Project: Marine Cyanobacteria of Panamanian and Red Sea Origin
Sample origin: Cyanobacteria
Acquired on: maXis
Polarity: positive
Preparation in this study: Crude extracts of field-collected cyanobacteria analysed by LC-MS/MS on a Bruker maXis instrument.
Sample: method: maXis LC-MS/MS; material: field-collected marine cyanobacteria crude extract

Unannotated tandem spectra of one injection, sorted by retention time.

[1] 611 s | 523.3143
133.066 ... 6
151.076 ... 8
161.059 ... 13
162.138 ... 4
168.851 ... 5
179.072 ... 13
189.053 ... 8
190.121 ... 4
207.064 ... 9
225.076 ... 46
236.134 ... 6
243.087 ... 14
264.126 ... 26
274.136 ... 6
282.133 ... 8
331.229 ... 18
333.216 ... 5
355.215 ... 11
411.193 ... 23
412.192 ... 6
435.245 ... 5
436.225 ... 4
467.332 ... 5
477.266 ... 5
485.280 ... 5
521.315 ... 14
521.401 ... 5
523.319 ... 100

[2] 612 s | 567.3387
119.084 ... 3
131.114 ... 3
135.121 ... 2
146.979 ... 3
177.092 ... 2
177.997 ... 3
193.061 ... 2
214.094 ... 2
219.186 ... 2
222.130 ... 2
242.115 ... 2
249.119 ... 3
272.856 ... 2
318.225 ... 3
329.084 ... 5
334.188 ... 2
369.107 ... 3
375.251 ... 55
376.254 ... 12
377.254 ... 8
430.281 ... 2
437.207 ... 3
455.217 ... 51
456.220 ... 15
551.505 ... 2
565.308 ... 3
565.410 ... 3
567.341 ... 100

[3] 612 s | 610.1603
118.122 ... 11
133.097 ... 12
205.088 ... 15
216.137 ... 14
251.093 ... 19
252.097 ... 12
269.104 ... 18
278.141 ... 11
308.150 ... 36
309.153 ... 20
309.282 ... 14
419.277 ... 75
420.283 ... 15
481.222 ... 11
499.240 ... 60
500.247 ... 21
508.127 ... 11
548.130 ... 11
550.131 ... 13
551.256 ... 12
564.156 ... 89
565.158 ... 33
566.156 ... 38
582.166 ... 25
584.177 ... 13
607.364 ... 10
608.368 ... 15
610.163 ... 100

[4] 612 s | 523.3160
133.064 ... 7
137.061 ... 6
145.065 ... 8
151.076 ... 12
161.061 ... 18
163.108 ... 10
165.124 ... 6
179.069 ... 15
189.055 ... 12
190.125 ... 10
192.136 ... 8
197.086 ... 7
207.064 ... 17
218.121 ... 8
225.077 ... 80
243.087 ... 17
264.125 ... 34
282.131 ... 15
292.157 ... 6
331.224 ... 19
337.194 ... 6
355.214 ... 19
411.190 ... 47
412.195 ... 7
435.214 ... 8
449.345 ... 7
521.399 ... 12
523.319 ... 100

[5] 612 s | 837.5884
184.072 ... 3
190.128 ... 3
192.099 ... 3
226.138 ... 4
318.162 ... 8
367.138 ... 3
372.955 ... 3
379.322 ... 5
395.288 ... 4
429.835 ... 3
430.292 ... 94
431.298 ... 33
432.301 ... 6
435.273 ... 10
463.299 ... 6
493.381 ... 6
516.326 ... 5
517.341 ... 6
549.344 ... 3
601.312 ... 13
602.317 ... 4
603.333 ... 4
775.466 ... 4
833.554 ... 3
833.633 ... 8
835.466 ... 3
835.546 ... 6
837.590 ... 100

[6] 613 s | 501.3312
121.066 ... 31
125.007 ... 7
165.090 ... 21
177.091 ... 6
195.066 ... 6
237.111 ... 7
263.068 ... 100
263.117 ... 11
264.067 ... 19
265.073 ... 8
271.180 ... 6
279.158 ... 5
317.200 ... 5
335.188 ... 6
337.258 ... 8
375.186 ... 5
378.275 ... 7
389.208 ... 38
391.215 ... 5
499.292 ... 5
499.354 ... 28

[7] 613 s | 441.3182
107.046 ... 6
109.065 ... 28
123.116 ... 6
125.061 ... 9
137.059 ... 15
149.100 ... 6
149.131 ... 9
153.055 ... 13
154.054 ... 7
155.101 ... 5
175.158 ... 6
181.049 ... 100
182.051 ... 13
183.052 ... 8
191.176 ... 5
195.099 ... 6
198.783 ... 6
199.060 ... 76
200.064 ... 12
205.123 ... 8
210.114 ... 5
237.115 ... 8
239.140 ... 5
329.201 ... 5
377.204 ... 6
426.365 ... 6
439.339 ... 6
441.319 ... 5

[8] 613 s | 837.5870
89.978 ... 3
176.059 ... 3
190.120 ... 2
266.135 ... 2
318.166 ... 2
318.280 ... 2
330.163 ... 3
430.293 ... 90
431.293 ... 21
432.295 ... 2
433.291 ... 2
435.267 ... 4
445.286 ... 2
465.321 ... 4
516.332 ... 3
516.396 ... 2
549.330 ... 2
635.383 ... 2
775.460 ... 2
833.646 ... 3
834.617 ... 3
835.476 ... 4
835.541 ... 2
835.588 ... 3
837.590 ... 100

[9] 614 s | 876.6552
133.082 ... 15
177.107 ... 22
351.198 ... 15
373.939 ... 16
383.311 ... 23
430.290 ... 19
435.268 ... 16
436.282 ... 23
437.292 ... 13
457.282 ... 13
493.371 ... 15
494.370 ... 17
516.331 ... 17
517.341 ... 20
518.326 ... 11
523.306 ... 17
549.341 ... 14
588.283 ... 11
602.364 ... 12
644.350 ... 11
859.629 ... 19
864.563 ... 16
876.665 ... 100

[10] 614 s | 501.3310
95.083 ... 8
105.070 ... 8
119.084 ... 5
121.066 ... 31
122.073 ... 8
150.100 ... 11
165.092 ... 20
205.090 ... 6
206.095 ... 6
234.107 ... 5
237.110 ... 15
263.069 ... 100
264.070 ... 8
283.114 ... 6
289.183 ... 6
309.285 ... 6
325.173 ... 9
330.197 ... 11
335.205 ... 5
341.299 ... 7
389.212 ... 15
390.204 ... 8
483.364 ... 7
487.282 ... 6
499.260 ... 7
499.356 ... 24

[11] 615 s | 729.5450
729.392 ... 1
729.463 ... 1
729.549 ... 100

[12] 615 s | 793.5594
80.982 ... 3
184.075 ... 4
225.176 ... 3
430.294 ... 4
463.324 ... 2
632.260 ... 4
637.829 ... 3
729.533 ... 3
729.584 ... 4
789.607 ... 5
791.470 ... 3
791.548 ... 3
791.618 ... 5
793.565 ... 100

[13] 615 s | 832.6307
393.292 ... 8
430.302 ... 9
458.286 ... 7
516.330 ... 23
517.331 ... 9
536.361 ... 9
603.404 ... 14
770.431 ... 9
830.212 ... 9
830.677 ... 8
832.630 ... 100

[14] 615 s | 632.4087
155.095 ... 22
187.077 ... 25
188.110 ... 33
190.124 ... 20
205.082 ... 29
207.110 ... 23
251.094 ... 29
269.103 ... 58
329.132 ... 17
403.206 ... 24
460.261 ... 54
461.272 ... 21
463.239 ... 35
465.238 ... 19
497.196 ... 27
500.220 ... 20
515.333 ... 24
518.252 ... 25
521.295 ... 25
522.290 ... 21
572.401 ... 30
575.355 ... 37
576.392 ... 20
580.377 ... 19
621.346 ... 21
630.396 ... 27
630.504 ... 58
632.414 ... 100

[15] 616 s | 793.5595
184.069 ... 4
336.272 ... 2
397.204 ... 2
549.338 ... 2
554.174 ... 2
609.480 ... 3
706.115 ... 2
776.724 ... 2
789.605 ... 3
790.485 ... 2
790.621 ... 2
791.463 ... 4
793.564 ... 100

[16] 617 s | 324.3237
135.121 ... 6
140.121 ... 7
147.120 ... 7
153.130 ... 12
157.105 ... 6
165.165 ... 9
170.155 ... 5
177.162 ... 8
181.159 ... 4
192.925 ... 7
213.182 ... 7
219.215 ... 6
247.244 ... 26
265.252 ... 19
279.234 ... 19
280.240 ... 8
282.289 ... 7
283.270 ... 7
285.261 ... 6
322.226 ... 4
324.325 ... 100

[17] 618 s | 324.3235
89.118 ... 5
107.088 ... 8
129.127 ... 5
135.118 ... 9
139.108 ... 15
149.134 ... 7
153.127 ... 7
156.137 ... 7
163.147 ... 10
165.159 ... 6
167.140 ... 14
176.809 ... 5
177.167 ... 15
190.136 ... 5
191.181 ... 5
195.174 ... 6
198.180 ... 5
198.828 ... 5
205.191 ... 9
209.186 ... 6
213.185 ... 7
247.244 ... 16
248.248 ... 6
265.252 ... 36
266.256 ... 11
277.250 ... 5
283.259 ... 17
324.326 ... 100

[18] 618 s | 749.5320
164.014 ... 4
207.164 ... 4
234.145 ... 5
291.143 ... 5
326.164 ... 6
397.285 ... 3
401.237 ... 4
672.529 ... 4
693.489 ... 3
697.923 ... 4
730.488 ... 3
745.521 ... 9
745.586 ... 7
746.426 ... 3
746.517 ... 8
747.408 ... 3
747.521 ... 7
749.537 ... 100

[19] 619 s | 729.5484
729.554 ... 100

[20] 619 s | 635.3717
184.170 ... 9
205.086 ... 9
251.089 ... 12
291.089 ... 14
351.104 ... 7
352.170 ... 7
403.207 ... 19
404.206 ... 10
460.271 ... 10
461.277 ... 6
463.231 ... 10
464.238 ... 10
493.261 ... 6
515.239 ... 8
515.335 ... 8
520.286 ... 6
531.232 ... 8
547.229 ... 6
549.249 ... 11
550.253 ... 6
565.236 ... 11
566.246 ... 7
576.354 ... 7
592.264 ... 10
632.416 ... 28
633.343 ... 8
633.418 ... 31
635.378 ... 100

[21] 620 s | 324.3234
72.950 ... 5
111.079 ... 5
121.102 ... 7
122.102 ... 5
125.134 ... 4
135.118 ... 10
139.111 ... 11
149.133 ... 6
153.135 ... 7
156.140 ... 8
165.167 ... 8
167.140 ... 7
170.155 ... 6
171.135 ... 7
185.153 ... 10
191.180 ... 7
195.173 ... 5
213.193 ... 5
227.204 ... 8
247.243 ... 16
248.246 ... 7
265.253 ... 28
266.254 ... 7
282.313 ... 6
283.264 ... 14
284.302 ... 5
303.276 ... 4
324.327 ... 100

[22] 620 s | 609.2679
147.084 ... 5
205.083 ... 5
244.131 ... 5
251.088 ... 5
269.101 ... 11
308.147 ... 14
309.156 ... 7
324.139 ... 5
326.152 ... 5
419.275 ... 12
435.227 ... 9
447.226 ... 5
463.212 ... 10
464.215 ... 5
477.230 ... 13
478.237 ... 9
499.239 ... 6
521.215 ... 6
533.254 ... 19
534.258 ... 13
535.264 ... 9
536.272 ... 7
550.256 ... 40
551.262 ... 12
552.263 ... 7
606.427 ... 5
607.290 ... 64
609.271 ... 100

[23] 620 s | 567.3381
97.101 ... 7
107.085 ... 9
121.100 ... 16
123.119 ... 8
135.116 ... 18
139.111 ... 8
149.133 ... 13
163.148 ... 7
167.143 ... 10
177.164 ... 8
185.154 ... 7
199.171 ... 8
209.186 ... 8
227.200 ... 6
247.242 ... 17
248.247 ... 6
265.253 ... 100
266.257 ... 24
283.264 ... 72
284.266 ... 9
375.250 ... 25
455.217 ... 26
456.218 ... 6
529.500 ... 13
530.502 ... 8
547.509 ... 9
565.274 ... 10
567.340 ... 34

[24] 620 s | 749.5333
184.075 ... 2
189.181 ... 3
421.280 ... 2
464.188 ... 3
472.335 ... 2
586.492 ... 3
604.395 ... 3
745.521 ... 15
746.410 ... 3
746.523 ... 8
747.461 ... 2
747.522 ... 10
749.537 ... 100

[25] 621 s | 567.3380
109.101 ... 5
121.101 ... 10
135.116 ... 7
139.111 ... 7
149.131 ... 8
153.127 ... 13
163.149 ... 8
181.157 ... 8
185.153 ... 7
191.177 ... 5
195.175 ... 7
213.186 ... 5
241.217 ... 8
247.242 ... 31
248.243 ... 10
265.254 ... 100
266.254 ... 22
283.264 ... 66
284.265 ... 20
375.250 ... 26
376.253 ... 7
455.216 ... 12
529.496 ... 30
530.502 ... 11
547.506 ... 16
548.511 ... 10
565.278 ... 11
567.341 ... 29

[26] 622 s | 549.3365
121.066 ... 5
179.070 ... 3
225.073 ... 5
251.091 ... 3
265.069 ... 4
276.162 ... 6
322.164 ... 3
377.192 ... 8
378.226 ... 4
421.241 ... 3
437.212 ... 5
448.224 ... 5
449.225 ... 4
477.262 ... 10
478.268 ... 3
489.318 ... 8
490.328 ... 5
493.217 ... 5
504.252 ... 3
505.254 ... 6
506.271 ... 3
521.240 ... 4
529.496 ... 5
546.375 ... 8
547.234 ... 8
547.322 ... 5
547.380 ... 6
549.340 ... 100

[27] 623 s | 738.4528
137.060 ... 3
190.127 ... 3
194.079 ... 2
221.156 ... 3
309.122 ... 3
327.228 ... 3
381.293 ... 3
449.699 ... 3
591.261 ... 4
603.479 ... 2
606.248 ... 2
676.402 ... 3
681.482 ... 3
703.260 ... 3
708.448 ... 8
710.457 ... 4
726.256 ... 4
734.544 ... 2
735.236 ... 2
735.423 ... 3
736.317 ... 3
736.366 ... 3
736.476 ... 6
738.459 ... 100

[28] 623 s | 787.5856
100.111 ... 1
143.149 ... 1
164.111 ... 1
183.092 ... 1
184.074 ... 1
263.073 ... 1
312.318 ... 1
344.200 ... 1
349.278 ... 1
360.202 ... 1
360.319 ... 1
377.320 ... 1
416.185 ... 1
423.304 ... 1
429.190 ... 1
431.186 ... 1
467.350 ... 1
471.352 ... 1
472.364 ... 1
495.281 ... 1
510.395 ... 1
578.600 ... 1
621.377 ... 1
729.543 ... 1
783.465 ... 1
784.438 ... 1
785.483 ... 1
787.588 ... 100

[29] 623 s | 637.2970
189.092 ... 6
233.078 ... 5
251.097 ... 6
269.105 ... 6
351.100 ... 8
403.209 ... 7
463.227 ... 8
486.203 ... 7
486.240 ... 12
499.207 ... 7
500.218 ... 14
501.227 ... 8
504.245 ... 7
515.244 ... 9
518.224 ... 5
519.235 ... 5
522.253 ... 7
531.236 ... 16
548.215 ... 6
549.249 ... 22
550.249 ... 12
559.234 ... 18
575.350 ... 8
591.258 ... 17
592.266 ... 6
635.248 ... 11
635.374 ... 64
637.299 ... 100

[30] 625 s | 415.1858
107.082 ... 3
111.117 ... 5
116.055 ... 12
118.047 ... 3
147.114 ... 3
149.139 ... 4
151.109 ... 3
172.116 ... 24
173.115 ... 7
174.111 ... 3
239.185 ... 3
243.211 ... 4
270.254 ... 4
353.253 ... 3
397.352 ... 3
413.275 ... 3
415.187 ... 100

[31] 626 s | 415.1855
111.120 ... 5
116.051 ... 11
117.058 ... 4
135.114 ... 3
147.112 ... 4
172.117 ... 20
208.139 ... 4
243.063 ... 3
331.212 ... 5
395.372 ... 8
395.406 ... 3
413.296 ... 6
413.379 ... 4
415.187 ... 100

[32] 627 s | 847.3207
116.053 ... 8
128.143 ... 16
156.137 ... 13
157.156 ... 6
172.114 ... 29
177.106 ... 5
206.135 ... 6
286.034 ... 7
288.033 ... 7
330.398 ... 6
352.104 ... 27
354.098 ... 8
383.130 ... 6
395.156 ... 7
397.166 ... 10
415.190 ... 6
455.128 ... 100
456.132 ... 26
457.124 ... 76
457.186 ... 5
458.130 ... 11
459.120 ... 6
471.102 ... 14
473.106 ... 9
520.728 ... 6
543.390 ... 5
844.507 ... 6
847.323 ... 14

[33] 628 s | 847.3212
116.052 ... 6
128.144 ... 5
156.137 ... 16
157.147 ... 5
172.115 ... 37
173.116 ... 7
285.027 ... 9
286.033 ... 7
352.109 ... 10
353.109 ... 5
354.104 ... 6
395.165 ... 3
397.163 ... 4
415.183 ... 6
416.197 ... 5
417.184 ... 5
455.128 ... 100
455.345 ... 6
456.128 ... 25
457.125 ... 43
458.128 ... 9
459.120 ... 6
471.105 ... 4
472.109 ... 5
473.108 ... 4
643.242 ... 3
787.593 ... 8
847.326 ... 6

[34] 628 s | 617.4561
133.078 ... 4
136.109 ... 3
156.141 ... 6
163.082 ... 3
184.142 ... 3
190.121 ... 6
191.131 ... 4
216.977 ... 3
217.987 ... 3
237.085 ... 4
239.098 ... 5
242.017 ... 6
244.016 ... 3
249.185 ... 4
266.144 ... 3
311.154 ... 4
334.241 ... 5
471.841 ... 4
606.357 ... 3
615.531 ... 3
615.891 ... 3
617.461 ... 100

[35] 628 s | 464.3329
121.102 ... 6
123.115 ... 9
145.100 ... 5
162.092 ... 8
163.073 ... 6
163.112 ... 5
164.076 ... 9
172.115 ... 10
173.087 ... 11
175.151 ... 6
177.122 ... 8
189.123 ... 8
190.124 ... 6
191.107 ... 14
192.108 ... 6
236.162 ... 8
250.144 ... 29
251.147 ... 13
296.145 ... 5
334.692 ... 8
399.368 ... 7
445.360 ... 12
445.459 ... 7
461.320 ... 8
464.336 ... 100

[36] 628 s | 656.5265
133.083 ... 11
177.112 ... 15
203.144 ... 14
211.142 ... 13
321.133 ... 13
355.233 ... 13
398.252 ... 19
412.268 ... 16
415.190 ... 20
415.255 ... 13
420.245 ... 13
478.271 ... 14
483.139 ... 12
502.288 ... 14
543.264 ... 21
545.279 ... 13
565.244 ... 58
566.246 ... 57
567.242 ... 15
567.312 ... 12
639.503 ... 35
640.528 ... 18
641.412 ... 11
652.346 ... 16
653.306 ... 32
653.392 ... 14
654.294 ... 45
656.526 ... 100

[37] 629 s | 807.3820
116.054 ... 19
117.057 ... 4
172.116 ... 24
173.118 ... 6
173.142 ... 4
174.114 ... 4
184.074 ... 10
211.139 ... 4
300.140 ... 7
321.131 ... 3
398.201 ... 3
415.188 ... 100
416.193 ... 13
417.188 ... 17
418.180 ... 9
419.177 ... 3
432.261 ... 6
684.428 ... 6
744.472 ... 3
803.481 ... 3
803.554 ... 3
804.499 ... 5
804.574 ... 8
805.482 ... 5

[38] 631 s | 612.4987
132.095 ... 19
145.102 ... 14
156.139 ... 19
175.081 ... 18
190.126 ... 21
201.177 ... 19
205.094 ... 20
207.144 ... 20
223.098 ... 19
234.152 ... 14
269.101 ... 24
270.110 ... 13
290.142 ... 25
294.138 ... 17
308.147 ... 33
387.275 ... 19
401.390 ... 18
419.268 ... 23
457.302 ... 19
499.249 ... 32
554.043 ... 23
567.183 ... 18
595.472 ... 69
596.488 ... 21
609.544 ... 33
610.168 ... 14
610.274 ... 18
612.503 ... 100

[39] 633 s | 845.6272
188.102 ... 2
191.177 ... 2
204.084 ... 2
272.137 ... 2
283.263 ... 2
298.174 ... 2
486.366 ... 2
523.308 ... 3
565.255 ... 2
576.394 ... 2
664.627 ... 2
824.701 ... 2
841.547 ... 3
842.044 ... 2
842.548 ... 3
843.648 ... 2
845.631 ... 100

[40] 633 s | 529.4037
124.077 ... 5
137.130 ... 3
166.084 ... 5
168.058 ... 5
179.081 ... 4
185.082 ... 3
213.068 ... 4
277.209 ... 18
278.219 ... 6
301.820 ... 6
311.227 ... 5
331.230 ... 5
343.210 ... 5
399.273 ... 3
439.265 ... 5
453.313 ... 4
460.231 ... 6
490.323 ... 6
505.241 ... 4
527.455 ... 3
529.408 ... 100

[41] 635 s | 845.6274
126.003 ... 1
184.075 ... 1
211.130 ... 1
221.150 ... 2
244.084 ... 1
251.203 ... 1
266.183 ... 1
357.145 ... 1
359.230 ... 1
403.219 ... 1
453.339 ... 1
535.219 ... 1
538.385 ... 1
833.431 ... 1
841.543 ... 1
845.631 ... 100

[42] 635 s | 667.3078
306.112 ... 4
400.199 ... 4
454.243 ... 5
478.232 ... 5
479.257 ... 6
491.204 ... 7
492.250 ... 6
493.258 ... 19
494.264 ... 11
502.287 ... 7
537.249 ... 14
538.248 ... 12
547.242 ... 7
548.239 ... 9
551.263 ... 11
552.272 ... 7
558.308 ... 7
565.254 ... 7
566.286 ... 42
567.290 ... 17
568.281 ... 5
569.282 ... 5
575.251 ... 6
593.280 ... 8
594.274 ... 8
608.435 ... 5
665.455 ... 5
667.312 ... 100

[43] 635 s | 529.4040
167.064 ... 3
186.134 ... 3
193.123 ... 2
213.074 ... 3
255.160 ... 4
261.199 ... 4
269.132 ... 5
277.212 ... 15
279.220 ... 4
342.206 ... 3
399.268 ... 2
411.270 ... 2
453.373 ... 3
460.216 ... 3
461.263 ... 3
473.229 ... 2
505.261 ... 5
525.856 ... 2
526.352 ... 3
527.341 ... 4
529.405 ... 100

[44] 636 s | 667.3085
371.167 ... 3
477.314 ... 4
479.243 ... 4
491.208 ... 5
492.245 ... 4
493.259 ... 29
494.259 ... 18
495.260 ... 4
503.237 ... 5
506.257 ... 5
521.257 ... 4
537.249 ... 19
538.256 ... 11
540.261 ... 4
547.229 ... 12
548.241 ... 7
549.239 ... 5
550.266 ... 4
551.267 ... 17
552.265 ... 7
565.281 ... 12
565.341 ... 5
566.288 ... 70
567.290 ... 43
568.301 ... 7
593.275 ... 13
594.272 ... 5
667.310 ... 100

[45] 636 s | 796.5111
144.075 ... 8
161.095 ... 8
166.086 ... 8
177.116 ... 6
184.074 ... 14
190.122 ... 13
199.158 ... 7
305.145 ... 8
313.272 ... 8
321.264 ... 8
378.288 ... 8
428.710 ... 8
431.299 ... 9
435.204 ... 5
435.312 ... 5
451.239 ... 8
521.326 ... 6
729.479 ... 9
735.495 ... 6
736.504 ... 8
752.468 ... 5
775.624 ... 8
793.550 ... 9
793.621 ... 8
794.039 ... 19
794.361 ... 5
794.536 ... 7
796.512 ... 100

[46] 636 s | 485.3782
155.083 ... 4
173.147 ... 5
190.124 ... 4
191.167 ... 3
201.063 ... 8
383.248 ... 3
385.239 ... 4
482.324 ... 5
483.367 ... 7
485.378 ... 100

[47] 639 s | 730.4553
102.070 ... 40
133.086 ... 31
177.110 ... 72
183.110 ... 40
221.141 ... 66
262.203 ... 48
265.159 ... 100
295.160 ... 38
308.140 ... 40
313.269 ... 47
320.174 ... 38
341.356 ... 32
357.118 ... 42
365.188 ... 46
367.171 ... 51
415.229 ... 40
434.300 ... 41
446.177 ... 33
498.301 ... 54
558.297 ... 60
559.303 ... 30
610.398 ... 34
618.323 ... 45
619.366 ... 32
670.434 ... 33
671.425 ... 47
727.330 ... 36
728.502 ... 73

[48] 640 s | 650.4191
284.148 ... 30
344.169 ... 29
456.292 ... 39
457.230 ... 17
485.230 ... 17
487.211 ... 23
489.236 ... 18
500.223 ... 19
515.254 ... 17
521.245 ... 28
531.237 ... 27
532.234 ... 27
549.247 ... 65
550.257 ... 62
559.234 ... 46
560.237 ... 49
564.268 ... 29
568.426 ... 18
573.246 ... 34
574.251 ... 23
577.285 ... 17
601.238 ... 35
605.276 ... 48
606.275 ... 19
625.835 ... 18
633.275 ... 35
634.267 ... 17
650.420 ... 100

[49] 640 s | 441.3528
95.084 ... 4
145.101 ... 4
167.032 ... 10
201.164 ... 3
223.145 ... 4
237.247 ... 4
261.936 ... 3
263.944 ... 4
423.332 ... 5
426.361 ... 4
439.309 ... 5
439.840 ... 4
441.356 ... 100

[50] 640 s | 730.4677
53.934 ... 5
124.077 ... 5
184.070 ... 4
188.102 ... 5
289.168 ... 4
328.247 ... 4
345.215 ... 5
348.787 ... 5
353.214 ... 4
355.036 ... 5
465.274 ... 3
472.280 ... 4
499.289 ... 4
558.300 ... 6
601.408 ... 5
627.435 ... 4
670.427 ... 8
671.459 ... 8
712.988 ... 4
721.339 ... 5
727.332 ... 5
727.432 ... 7
728.002 ... 23
728.328 ... 7
728.437 ... 4
728.498 ... 26
728.590 ... 5
730.472 ... 100

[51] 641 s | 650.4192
284.148 ... 22
305.153 ... 20
456.295 ... 20
460.230 ... 20
462.302 ... 31
486.196 ... 26
488.214 ... 30
500.217 ... 22
501.223 ... 19
503.240 ... 22
515.239 ... 30
521.257 ... 21
531.238 ... 59
532.244 ... 20
533.259 ... 25
541.223 ... 22
545.215 ... 21
549.249 ... 100
550.250 ... 28
559.236 ... 94
560.232 ... 32
573.247 ... 73
574.250 ... 28
590.400 ... 21
605.274 ... 61
633.266 ... 53
634.277 ... 28
650.423 ... 78
